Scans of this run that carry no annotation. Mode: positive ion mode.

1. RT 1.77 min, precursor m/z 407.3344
[59.0639, 12%] [88.1131, 21%] [89.0634, 4%]
[99.0795, 7%] [129.0543, 3%] [129.0998, 31%]
[133.0841, 8%] [149.0166, 21%] [155.0078, 19%]
[155.0130, 3%] [221.1384, 7%] [239.1490, 38%]
[282.0678, 4%] [301.1427, 13%] [319.1978, 18%]
[324.1758, 4%] [325.2100, 39%] [347.0155, 37%]
[347.1842, 5%] [347.1952, 14%] [349.1930, 18%]
[366.2390, 9%] [371.3360, 5%] [389.3213, 34%]
[407.3302, 100%]

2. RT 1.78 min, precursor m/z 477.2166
[59.0634, 2%] [83.0528, 3%] [117.0129, 7%]
[147.0228, 3%] [159.0237, 3%] [165.0308, 8%]
[183.0392, 17%] [215.0811, 2%] [229.0010, 45%]
[379.1099, 15%] [417.1709, 3%] [417.3251, 2%]
[434.2257, 3%] [435.1714, 100%] [442.3246, 3%]
[459.3781, 2%] [477.2165, 81%]

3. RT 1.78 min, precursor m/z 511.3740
[124.9986, 4%] [184.0724, 100%] [185.0752, 30%]
[493.3457, 12%]

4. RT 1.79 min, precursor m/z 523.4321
[86.0966, 4%] [104.1071, 23%] [105.1099, 6%]
[124.9993, 5%] [184.0732, 100%] [185.0759, 32%]
[258.1089, 3%] [340.2939, 7%] [446.2744, 3%]
[505.3507, 65%] [521.6921, 5%]

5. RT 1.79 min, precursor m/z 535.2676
[59.0634, 14%] [104.1058, 4%] [119.0826, 7%]
[119.0925, 5%] [120.0893, 7%] [255.1529, 23%]
[263.1354, 5%] [264.1323, 3%] [303.2217, 6%]
[330.2958, 4%] [339.2490, 4%] [384.2056, 3%]
[398.1628, 7%] [398.2027, 7%] [415.1540, 3%]
[419.3488, 3%] [463.3559, 8%] [475.2098, 4%]
[475.2217, 4%] [475.3791, 4%] [476.2265, 30%]
[499.3931, 7%] [500.3576, 3%] [517.2382, 5%]
[517.3873, 23%] [518.2658, 100%] [518.3776, 7%]
[518.4027, 8%]

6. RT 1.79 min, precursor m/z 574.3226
[119.0853, 9%] [133.0636, 2%] [149.0227, 39%]
[184.0744, 4%] [205.0856, 28%] [278.2792, 2%]
[279.1590, 100%] [289.1457, 2%] [296.1864, 7%]
[421.2094, 11%] [423.2267, 3%] [556.3696, 2%]
[557.2862, 22%] [557.3122, 12%] [557.4411, 3%]
[574.3304, 28%]

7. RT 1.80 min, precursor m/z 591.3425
[59.0620, 18%] [101.1054, 7%] [133.0830, 6%]
[184.0750, 11%] [277.2242, 18%] [279.2259, 6%]
[279.2349, 18%] [296.1819, 6%] [387.3215, 7%]
[403.3533, 9%] [425.3269, 8%] [461.3620, 8%]
[471.2674, 8%] [494.4068, 16%] [511.4498, 20%]
[519.4139, 13%] [522.3613, 6%] [529.3248, 9%]
[533.3405, 30%] [537.4376, 8%] [545.4482, 11%]
[555.4336, 23%] [556.4353, 24%] [559.3724, 7%]
[573.4516, 100%] [574.4094, 8%] [574.4481, 10%]
[574.4607, 10%]

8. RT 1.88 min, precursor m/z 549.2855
[59.0625, 27%] [104.1070, 19%] [119.0840, 11%]
[120.0881, 5%] [133.0637, 4%] [162.9546, 5%]
[184.0724, 25%] [185.0779, 6%] [408.3165, 6%]
[412.1847, 5%] [437.2014, 10%] [488.6680, 6%]
[489.2445, 9%] [490.2409, 100%] [531.3782, 10%]
[531.4430, 8%] [532.2782, 48%] [547.5568, 5%]

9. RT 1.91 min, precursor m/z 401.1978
[59.0622, 1%] [88.1123, 1%] [121.1023, 1%]
[123.0509, 1%] [189.1615, 1%] [281.1801, 2%]
[303.2341, 1%] [319.1933, 20%] [337.2015, 1%]
[341.0573, 1%] [341.1031, 5%] [341.1922, 14%]
[343.1928, 1%] [359.1826, 1%] [401.1988, 100%]

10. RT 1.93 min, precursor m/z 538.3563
[104.1082, 3%] [184.0733, 2%] [223.1679, 4%]
[259.0094, 7%] [279.2278, 3%] [355.2808, 3%]
[371.2957, 3%] [391.2876, 3%] [391.3529, 8%]
[405.3730, 9%] [407.3153, 8%] [421.3358, 3%]
[443.3921, 2%] [457.3982, 3%] [465.1800, 9%]
[467.3884, 17%] [473.2573, 6%] [478.1913, 10%]
[480.3484, 100%] [485.4012, 24%] [497.1822, 2%]
[502.3917, 2%] [503.4092, 79%] [520.4170, 5%]
[521.1802, 2%] [521.2142, 3%] [521.4176, 71%]
[532.3460, 6%]

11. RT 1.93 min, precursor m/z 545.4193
[104.1083, 6%] [105.1102, 2%] [146.9825, 3%]
[184.0749, 2%] [263.1276, 2%] [339.2957, 2%]
[340.2940, 5%] [485.2566, 6%] [485.2838, 8%]
[486.2677, 63%] [489.1661, 1%] [489.2027, 2%]
[510.3645, 2%] [511.3669, 4%] [527.4057, 5%]
[527.4383, 1%] [545.4136, 100%]

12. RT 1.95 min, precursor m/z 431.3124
[59.0640, 1%] [101.1108, 1%] [259.2405, 1%]
[326.3032, 3%] [326.3134, 1%] [375.1273, 1%]
[378.3399, 2%] [395.3232, 1%] [403.3438, 2%]
[403.3591, 7%] [413.3224, 2%] [413.3446, 11%]
[431.3142, 100%]

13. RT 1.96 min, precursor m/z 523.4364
[59.0631, 9%] [104.1078, 18%] [105.1095, 6%]
[184.0731, 98%] [185.0777, 28%] [340.2957, 7%]
[345.2792, 5%] [359.3673, 4%] [363.3078, 4%]
[463.3298, 5%] [469.4003, 14%] [487.4157, 15%]
[505.3452, 56%] [505.4218, 58%] [521.6975, 5%]
[523.4319, 100%]

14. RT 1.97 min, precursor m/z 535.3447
[59.0649, 1%] [91.0609, 1%] [104.1063, 2%]
[119.0839, 4%] [120.0878, 2%] [221.1582, 1%]
[243.0859, 2%] [255.1567, 2%] [255.1796, 1%]
[264.1266, 1%] [277.2011, 1%] [277.2244, 1%]
[279.2304, 2%] [295.2174, 1%] [328.2973, 1%]
[353.2451, 1%] [474.2791, 1%] [475.2669, 3%]
[475.2926, 2%] [476.2238, 1%] [476.2758, 19%]
[482.3651, 2%] [492.3404, 2%] [500.3737, 2%]
[517.3937, 3%] [518.2256, 1%] [518.2628, 19%]
[535.3435, 100%]

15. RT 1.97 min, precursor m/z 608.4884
[104.1059, 25%] [162.9478, 17%] [192.9611, 7%]
[279.2328, 21%] [295.2224, 6%] [296.0595, 4%]
[309.2089, 12%] [313.1494, 18%] [389.3365, 5%]
[401.3286, 8%] [417.3348, 7%] [429.2126, 5%]
[433.2107, 20%] [445.2016, 31%] [453.3719, 5%]
[461.3542, 7%] [473.3522, 6%] [489.2206, 23%]
[492.2765, 51%] [537.4319, 6%] [545.4412, 10%]
[548.3027, 76%] [549.2428, 6%] [555.4446, 22%]
[573.4459, 100%] [591.4189, 5%] [591.4636, 96%]
[608.4858, 25%]

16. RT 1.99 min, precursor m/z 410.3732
[57.0730, 16%] [59.0629, 100%] [86.1025, 3%]
[132.1316, 8%] [132.1401, 36%] [151.0705, 17%]
[178.0961, 9%] [180.1011, 5%] [205.1248, 25%]
[219.1407, 38%] [369.2143, 59%] [374.3025, 47%]
[375.3259, 20%] [392.3348, 14%]

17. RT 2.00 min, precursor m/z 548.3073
[104.1072, 4%] [119.0856, 28%] [133.0645, 7%]
[184.0734, 3%] [235.1478, 2%] [263.1281, 11%]
[307.1168, 4%] [397.2008, 12%] [411.1795, 7%]
[489.2384, 17%] [530.3624, 2%] [531.2750, 86%]
[548.3104, 100%]

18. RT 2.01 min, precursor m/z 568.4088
[184.0733, 11%] [492.3462, 7%] [510.3577, 100%]
[568.4103, 16%]

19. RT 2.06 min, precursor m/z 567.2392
[59.0622, 11%] [249.1806, 1%] [291.1571, 1%]
[295.2171, 1%] [447.2740, 1%] [463.1614, 1%]
[507.2732, 1%] [507.3397, 2%] [509.3724, 2%]
[526.2462, 3%] [531.4261, 1%] [531.4718, 1%]
[532.4373, 3%] [549.4390, 2%] [549.4623, 2%]
[550.4219, 1%] [550.4691, 1%] [567.2384, 100%]

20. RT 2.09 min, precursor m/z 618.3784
[88.1129, 34%] [531.2739, 3%] [616.4220, 1%]
[618.3799, 100%]

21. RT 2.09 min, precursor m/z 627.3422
[59.0630, 2%] [97.0759, 30%] [139.1218, 6%]
[293.2118, 1%] [347.1812, 1%] [348.2997, 1%]
[510.3906, 1%] [531.2803, 3%] [556.4413, 2%]
[567.2585, 2%] [567.3693, 1%] [574.4445, 1%]
[591.2944, 1%] [592.4575, 2%] [592.4898, 1%]
[610.4806, 3%] [627.3439, 100%]

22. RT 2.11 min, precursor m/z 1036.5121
[119.0858, 3%] [397.2023, 6%] [411.1785, 3%]
[531.2751, 100%] [547.2689, 3%] [548.3015, 50%]
[1036.5137, 50%]

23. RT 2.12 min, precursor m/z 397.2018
[69.0413, 1%] [83.0471, 1%] [111.0451, 1%]
[119.0276, 1%] [119.0860, 38%] [129.0533, 1%]
[133.0632, 3%] [135.0781, 6%] [157.0989, 3%]
[171.1203, 2%] [173.0950, 2%] [196.1219, 1%]
[197.1252, 1%] [198.1297, 1%] [198.1372, 1%]
[199.1106, 1%] [207.1047, 2%] [231.0706, 2%]
[247.1299, 1%] [247.1432, 1%] [263.1285, 14%]
[295.2598, 1%] [296.1959, 5%] [323.2631, 1%]
[379.3195, 2%] [379.3449, 1%] [380.3271, 4%]
[397.2017, 100%]

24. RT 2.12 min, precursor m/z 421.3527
[89.0582, 4%] [89.0639, 11%] [95.0830, 9%]
[133.0829, 19%] [133.0887, 3%] [143.1149, 11%]
[151.0948, 21%] [154.0866, 9%] [177.1167, 30%]
[195.1302, 5%] [231.0221, 17%] [239.1512, 100%]
[256.9517, 6%] [257.0015, 6%] [267.2152, 6%]
[279.2259, 3%] [320.1901, 5%] [320.2010, 10%]
[326.0414, 3%] [338.9738, 21%] [361.0379, 11%]
[361.1555, 34%] [361.2189, 15%] [403.3484, 12%]

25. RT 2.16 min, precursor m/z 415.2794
[119.0853, 13%] [295.1940, 100%] [313.2081, 6%]
[355.2188, 26%] [415.2803, 91%]

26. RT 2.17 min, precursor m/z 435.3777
[59.0629, 100%] [147.0275, 13%] [147.1242, 10%]
[183.0311, 12%] [187.1606, 7%] [199.1513, 5%]
[215.1788, 10%] [228.9998, 21%] [287.2380, 18%]
[293.2313, 6%] [323.0290, 15%] [323.0444, 28%]
[337.1872, 24%] [377.1899, 17%] [377.2108, 20%]
[377.2469, 24%] [378.0960, 30%] [379.0977, 88%]
[379.1288, 7%] [399.3293, 52%] [417.3186, 7%]
[417.3263, 26%] [417.3503, 26%]

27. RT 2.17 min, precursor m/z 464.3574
[88.1131, 49%] [153.0924, 5%] [171.1382, 100%]
[207.0352, 4%] [223.0740, 4%] [223.1687, 26%]
[227.1749, 3%] [282.0481, 4%] [285.2191, 5%]
[287.1944, 6%] [289.2137, 5%] [292.3018, 37%]
[303.2321, 4%] [310.3129, 18%] [335.2145, 5%]
[356.0606, 5%] [363.2569, 4%] [383.3329, 5%]
[393.3089, 3%] [401.3297, 7%] [401.3490, 8%]
[411.3249, 35%] [429.3344, 46%] [446.3062, 16%]
[446.3335, 4%] [447.1160, 8%] [447.2076, 8%]
[447.3441, 56%]

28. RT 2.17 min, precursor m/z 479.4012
[59.0620, 9%] [88.1121, 1%] [109.0638, 1%]
[235.1737, 1%] [299.1916, 3%] [359.2189, 3%]
[371.0945, 1%] [377.1962, 1%] [378.1933, 3%]
[419.2122, 1%] [425.3391, 2%] [435.3134, 1%]
[443.3620, 8%] [444.3572, 1%] [444.3831, 2%]
[461.3764, 5%] [462.3535, 4%] [479.4035, 100%]

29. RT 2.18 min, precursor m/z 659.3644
[87.0562, 23%] [127.0947, 2%] [128.1187, 4%]
[129.1019, 100%] [133.0918, 3%] [171.1537, 3%]
[301.1413, 5%] [301.2052, 9%] [302.2068, 6%]
[345.2105, 8%] [460.2796, 11%] [599.3009, 11%]
[599.3195, 5%] [599.3641, 20%] [599.3998, 17%]
[599.4244, 9%] [599.4776, 5%] [613.4869, 7%]
[623.3638, 4%] [641.4413, 7%]

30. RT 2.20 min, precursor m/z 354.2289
[59.0621, 3%] [295.1952, 100%] [296.1958, 4%]
[313.2045, 9%] [319.2505, 3%] [336.2213, 8%]
[354.2304, 24%]

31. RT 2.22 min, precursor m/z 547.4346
[59.0629, 19%] [146.9811, 20%] [147.9869, 3%]
[267.2142, 3%] [286.2847, 2%] [341.3079, 9%]
[342.3092, 25%] [415.3245, 3%] [433.3390, 3%]
[443.3289, 3%] [487.2863, 13%] [487.3116, 5%]
[488.2833, 100%] [511.4221, 2%] [529.4221, 15%]
[531.2757, 3%] [547.4308, 55%]

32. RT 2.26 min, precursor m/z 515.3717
[237.1539, 1%] [245.1490, 1%] [247.1661, 12%]
[263.1587, 2%] [265.1758, 19%] [273.1837, 9%]
[291.1898, 5%] [293.2089, 1%] [301.2110, 1%]
[321.2364, 1%] [411.1741, 1%] [434.4026, 2%]
[438.3977, 1%] [444.3742, 1%] [452.4153, 1%]
[455.1674, 1%] [455.1912, 2%] [455.3124, 1%]
[456.3129, 1%] [457.3446, 1%] [457.3838, 1%]
[462.4083, 1%] [497.3612, 1%] [498.3908, 1%]
[498.4312, 1%] [515.3698, 100%]

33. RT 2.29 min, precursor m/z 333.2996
[59.0616, 4%] [89.0602, 31%] [95.0898, 16%]
[121.0983, 9%] [123.0771, 6%] [138.1330, 19%]
[151.0980, 75%] [185.1159, 79%] [186.1194, 30%]
[186.1304, 23%] [222.1328, 33%] [239.1596, 34%]
[241.1818, 26%] [242.1819, 100%] [280.2489, 18%]
[282.1601, 9%] [284.2242, 9%] [284.2384, 9%]
[284.2665, 14%] [297.2516, 19%] [316.2423, 15%]
[316.2663, 34%]

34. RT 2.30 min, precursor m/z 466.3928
[119.0869, 4%] [147.1174, 4%] [175.1398, 3%]
[189.1645, 6%] [207.1732, 6%] [221.1162, 3%]
[235.1395, 3%] [236.1514, 6%] [247.2128, 3%]
[277.2115, 7%] [279.2285, 5%] [305.2467, 6%]
[315.2398, 3%] [319.2758, 4%] [323.2551, 4%]
[331.1292, 3%] [332.1517, 13%] [347.2902, 5%]
[385.3571, 9%] [389.3450, 9%] [395.3389, 6%]
[403.3588, 48%] [405.3653, 4%] [412.0436, 5%]
[413.3412, 68%] [431.3513, 100%] [449.3634, 68%]
[466.3923, 57%]

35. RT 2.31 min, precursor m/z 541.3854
[89.0598, 9%] [133.0854, 30%] [134.0874, 7%]
[177.1107, 13%] [178.1154, 5%] [221.1405, 3%]
[225.1841, 4%] [239.1496, 7%] [240.1516, 4%]
[245.1511, 5%] [283.1731, 3%] [319.2262, 5%]
[327.2043, 80%] [328.2069, 85%] [377.2325, 3%]
[470.3978, 5%] [481.3441, 3%] [483.4139, 7%]
[487.4035, 3%] [487.4293, 5%] [488.4235, 7%]
[505.4200, 18%] [506.4306, 19%] [523.3788, 4%]
[523.4338, 16%] [524.4279, 53%] [539.7148, 3%]
[541.3899, 100%]

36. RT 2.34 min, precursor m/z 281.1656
[93.0314, 3%] [121.0265, 3%] [122.0290, 4%]
[123.0368, 3%] [149.0230, 59%] [150.0251, 85%]
[151.0269, 100%] [205.0863, 8%] [206.0876, 7%]
[207.0913, 18%] [263.2393, 2%] [281.1660, 35%]

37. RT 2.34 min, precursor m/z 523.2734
[59.0627, 13%] [97.1021, 1%] [104.1095, 2%]
[184.0730, 9%] [185.0742, 4%] [211.0963, 2%]
[220.1162, 1%] [235.1519, 4%] [261.2167, 1%]
[279.2491, 1%] [327.2004, 2%] [331.1542, 5%]
[389.3294, 1%] [403.2006, 4%] [403.2224, 3%]
[407.3655, 2%] [463.2007, 1%] [463.2341, 1%]
[463.2843, 2%] [463.3131, 2%] [469.3938, 2%]
[469.4110, 4%] [487.4153, 10%] [505.4180, 33%]
[506.3575, 3%] [506.3786, 2%] [506.4120, 1%]
[523.2727, 100%]

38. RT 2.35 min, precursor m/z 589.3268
[59.0628, 11%] [311.2579, 4%] [531.2816, 1%]
[571.4326, 1%] [572.4340, 1%] [572.4902, 1%]
[587.4481, 1%] [589.3285, 100%]

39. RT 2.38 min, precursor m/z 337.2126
[59.0621, 100%] [279.0960, 5%] [337.2172, 85%]

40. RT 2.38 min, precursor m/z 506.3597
[59.0668, 1%] [86.0965, 1%] [147.0198, 1%]
[163.0133, 2%] [163.1123, 1%] [175.0088, 1%]
[321.0279, 7%] [377.0916, 20%] [402.2296, 1%]
[407.3211, 1%] [433.1593, 12%] [443.3435, 2%]
[446.2056, 1%] [447.2887, 7%] [463.2628, 1%]
[465.3254, 1%] [470.4032, 1%] [471.2301, 1%]
[471.3466, 1%] [488.3444, 1%] [489.2149, 20%]
[489.3524, 1%] [489.3930, 1%] [506.3638, 100%]

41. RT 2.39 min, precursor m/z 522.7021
[95.0910, 5%] [104.1089, 25%] [125.0001, 9%]
[166.0635, 9%] [184.0727, 100%] [403.2086, 38%]
[468.4000, 25%] [469.4058, 14%] [486.4028, 16%]
[504.3328, 21%] [504.3450, 11%] [504.3683, 11%]
[504.4054, 30%] [504.4222, 7%] [504.4317, 11%]
[505.3927, 18%] [505.4344, 22%]

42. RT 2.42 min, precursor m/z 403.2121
[59.0608, 2%] [321.2109, 100%] [339.2227, 3%]
[343.2063, 20%] [362.2307, 7%] [362.2530, 4%]
[386.2563, 2%] [403.2130, 92%]

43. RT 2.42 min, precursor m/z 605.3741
[59.0619, 3%] [301.1436, 40%] [305.2271, 2%]
[321.2109, 11%] [322.2124, 15%] [323.2220, 15%]
[327.2285, 100%] [339.2535, 5%] [442.3373, 2%]
[487.2889, 4%] [488.2784, 13%] [547.3555, 14%]
[547.3741, 7%] [587.4207, 2%]

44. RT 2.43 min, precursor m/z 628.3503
[89.0605, 4%] [104.1081, 4%] [133.0839, 8%]
[177.1115, 4%] [221.1411, 3%] [277.2136, 2%]
[295.2283, 11%] [327.2068, 3%] [346.0222, 5%]
[405.3604, 2%] [415.2550, 19%] [465.2368, 24%]
[487.2844, 35%] [539.4515, 2%] [546.3569, 99%]
[568.3414, 11%] [575.4705, 4%] [587.4897, 3%]
[593.4810, 9%] [611.4797, 40%] [626.4716, 2%]
[628.3589, 100%]

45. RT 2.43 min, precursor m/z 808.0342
[104.1072, 2%] [487.2804, 21%] [546.3535, 100%]
[547.3678, 4%] [808.0364, 34%]

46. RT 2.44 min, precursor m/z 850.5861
[465.2363, 13%] [487.2816, 9%] [546.3549, 46%]
[568.3390, 6%] [850.5941, 100%]

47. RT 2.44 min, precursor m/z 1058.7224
[104.1068, 1%] [184.0696, 1%] [482.3221, 2%]
[483.3354, 1%] [487.2708, 3%] [488.2771, 2%]
[493.3254, 1%] [524.3566, 3%] [524.3944, 2%]
[525.3843, 1%] [546.3443, 13%] [546.3703, 9%]
[547.3515, 4%] [562.3161, 3%] [562.3427, 6%]
[563.3376, 1%] [564.3229, 1%] [617.4752, 1%]
[618.4541, 1%] [776.4545, 1%] [998.6296, 1%]
[998.6786, 4%] [1047.7460, 5%] [1055.3214, 2%]
[1058.7197, 100%]

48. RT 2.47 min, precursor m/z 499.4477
[59.0631, 100%] [89.0576, 15%] [90.0621, 4%]
[91.0641, 4%] [133.0848, 7%] [135.0874, 11%]
[169.1574, 8%] [178.1127, 11%] [179.1087, 11%]
[186.0783, 3%] [284.1701, 34%] [285.1860, 56%]
[286.1801, 5%] [286.1905, 11%] [321.2082, 13%]
[373.9880, 8%] [379.1579, 64%] [379.1754, 44%]
[379.2622, 12%] [381.2369, 8%] [439.1824, 40%]
[439.2090, 22%] [439.2303, 13%] [439.2608, 13%]
[439.2815, 4%] [464.3814, 32%] [482.4062, 69%]

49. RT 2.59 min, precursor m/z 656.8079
[525.1817, 7%] [526.1776, 3%] [527.1830, 8%]
[581.2422, 24%] [582.2487, 8%] [583.2471, 30%]
[584.2521, 4%] [637.3054, 87%] [638.3070, 2%]
[639.3099, 100%] [640.3121, 14%] [648.2983, 2%]
[654.3382, 12%] [656.8106, 34%]

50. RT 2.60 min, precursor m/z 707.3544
[71.0617, 19%] [305.2240, 1%] [429.2276, 1%]
[637.3123, 5%] [647.2839, 2%] [647.4642, 3%]
[654.3415, 1%] [659.2725, 1%] [659.3086, 9%]
[677.3003, 2%] [707.3547, 100%]

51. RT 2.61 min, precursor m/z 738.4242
[101.0673, 1%] [101.1068, 1%] [102.0910, 3%]
[102.1272, 17%] [525.1858, 1%] [581.2440, 8%]
[635.2784, 1%] [637.3063, 25%] [659.2931, 1%]
[678.3799, 1%] [736.0479, 1%] [738.4210, 100%]

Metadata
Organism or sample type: Homo sapiens
Method: reversed-phase LC-MS positive mode QTOF
Clinical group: diabetic
Material: plasma
Neuropathy: present
Study: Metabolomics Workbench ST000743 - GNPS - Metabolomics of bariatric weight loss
